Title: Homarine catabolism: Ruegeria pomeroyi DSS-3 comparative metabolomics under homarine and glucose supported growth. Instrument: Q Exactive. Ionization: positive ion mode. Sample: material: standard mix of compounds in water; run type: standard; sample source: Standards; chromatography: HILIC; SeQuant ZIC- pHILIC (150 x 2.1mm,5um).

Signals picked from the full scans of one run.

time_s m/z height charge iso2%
207 81.045 5.2e5 - -
207 60.045 4.3e5 - -
212 98.072 8.3e5 - -
212 73.077 8.0e5 - -
212 101.071 4.8e5 - -
212 112.087 3.9e5 - -
212 97.077 2.9e5 - -
224 276.196 8.7e5 - -
225 253.112 7.2e6 1 1
227 136.062 1.9e7 1 -
229 252.109 6.8e7 - -
230 253.106 9.8e5 - -
230 137.059 3.6e5 - -
236 98.072 1.1e6 - -
236 112.087 6.5e5 - -
236 73.077 6.3e5 - -
236 101.071 4.2e5 - -
236 97.077 3.5e5 - -
238 118.065 9.4e5 - -
244 114.092 2.9e5 - -
245 123.100 4.1e5 - -
247 166.123 3.0e8 1 -
247 121.065 4.4e7 1 -
247 103.055 3.4e6 1 -
247 91.055 2.6e6 1 -
247 167.120 1.2e6 1 -
247 144.081 9.3e5 - -
248 118.065 4.6e6 1 -
248 122.068 3.8e6 - -
248 93.070 8.4e5 - -
248 123.092 4.4e5 - -
248 165.567 3.4e5 - -
248 166.681 2.9e5 - -
250 60.045 5.5e5 - -
274 137.046 3.1e6 1 -
277 73.077 3.2e6 - -
277 98.072 3.1e6 - -
277 101.071 1.5e6 - -
277 140.082 1.4e6 - -
277 112.087 1.3e6 - -
277 97.077 8.3e5 - -
277 137.082 5.5e5 - -
277 110.072 5.0e5 - -
277 122.072 4.3e5 - -
277 124.087 4.3e5 - -
277 85.077 3.9e5 - -
277 151.098 3.8e5 - -
277 102.067 3.4e5 - -
277 125.082 3.2e5 - -
277 154.098 3.1e5 - -
277 89.072 2.8e5 - -
278 166.123 8.4e6 1 -
278 252.109 2.5e6 1 -
278 121.065 7.7e5 1 -
278 117.066 3.7e5 - -
278 103.087 2.8e5 - -
281 98.072 6.5e5 - -
281 112.087 4.5e5 - -
281 97.077 3.1e5 - -
281 122.071 2.9e5 - -
281 110.072 2.8e5 - -
288 234.159 5.1e5 1 -
289 85.029 2.9e5 - -
290 114.092 2.9e5 - -
292 232.154 5.8e7 1 -
295 92.037 1.1e6 - -
300 136.112 4.7e5 - -
302 123.100 3.4e5 - -
307 136.062 1.2e8 1 -
307 177.088 5.5e5 - -
307 119.036 5.1e5 - -
308 137.059 2.4e6 1 -
308 150.128 3.8e5 - -
314 136.112 4.8e5 - -
314 249.121 5.9e5 1 -
314 60.045 4.1e5 - -
317 115.064 5.1e5 - -
328 114.066 8.0e7 1 -
329 227.125 4.9e6 1 -
329 115.063 9.6e5 1 -
329 136.048 7.9e5 - -
329 172.119 3.4e5 1 -
332 92.037 1.1e6 - -
338 136.994 1.5e6 1 -
364 102.055 1.9e6 - -
366 84.045 1.4e6 1 -
373 85.029 4.6e5 - -
375 118.065 3.9e5 - -
375 114.092 2.8e5 - -
379 118.065 3.8e5 - -
381 61.040 2.5e6 1 -
385 218.139 4.4e7 1 1
390 148.060 9.1e5 - -
398 118.065 3.3e5 - -
413 98.072 6.9e6 - -
413 73.077 6.2e6 - -
413 97.076 6.1e6 - -
413 101.071 5.1e6 - -
413 166.123 4.1e6 - -
413 232.154 4.0e6 - -
